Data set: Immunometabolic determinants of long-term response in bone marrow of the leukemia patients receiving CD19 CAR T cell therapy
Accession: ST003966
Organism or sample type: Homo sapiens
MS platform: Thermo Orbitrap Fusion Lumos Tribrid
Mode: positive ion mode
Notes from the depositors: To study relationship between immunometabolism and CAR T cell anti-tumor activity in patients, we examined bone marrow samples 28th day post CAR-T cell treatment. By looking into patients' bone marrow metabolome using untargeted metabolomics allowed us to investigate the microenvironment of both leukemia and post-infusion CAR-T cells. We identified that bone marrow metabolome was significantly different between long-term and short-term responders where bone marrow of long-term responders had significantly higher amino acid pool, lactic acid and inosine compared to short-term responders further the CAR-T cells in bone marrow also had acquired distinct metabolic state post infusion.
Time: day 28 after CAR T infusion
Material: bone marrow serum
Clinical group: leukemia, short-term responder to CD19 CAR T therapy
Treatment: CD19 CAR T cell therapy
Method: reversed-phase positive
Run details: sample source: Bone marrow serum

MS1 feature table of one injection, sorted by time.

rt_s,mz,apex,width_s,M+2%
587,749.0254,2.1e6,8,-
587,297.2428,1.8e6,3,-
587,337.2739,1.7e6,3,-
587,279.2318,1.3e6,4,-
587,110.0200,1.1e6,65,-
587,622.9375,1.1e6,6,-
587,520.0368,1.0e6,6,-
587,633.9282,8.7e5,7,-
587,516.8546,8.5e5,7,-
587,592.4111,6.4e5,4,-
587,285.0946,1.3e6,6,-
587,583.0760,1.2e6,10,-
587,1010.7195,9.6e5,8,-
587,182.9852,7.3e5,85,-
587,505.0271,7.2e5,4,-
587,292.1368,6.5e5,3,-
587,718.4991,6.3e5,6,-
588,609.9389,4.5e6,7,-
588,283.6303,1.2e6,3,-
588,490.2910,9.1e5,3,-
588,200.2009,3.5e6,3,-
588,748.5236,2.9e6,8,-
588,505.8635,1.8e6,7,-
588,967.6969,8.9e5,6,-
588,597.7520,8.1e5,6,-
588,819.3546,7.3e5,5,-
588,750.0291,6.4e5,4,-
589,776.5735,5.4e6,7,-
589,726.5107,4.2e6,7,-
589,586.4528,2.4e6,6,-
589,568.4000,1.2e6,5,-
589,841.3361,7.1e5,5,-
589,843.5836,6.3e5,5,-
590,704.4973,4.2e6,7,-
590,600.9240,1.3e6,6,-
590,611.9150,1.1e6,5,-
590,494.8418,7.4e5,7,-
590,590.4044,7.3e5,3,-
590,583.4103,6.5e5,5,-
590,115.9640,3.4e6,6,-
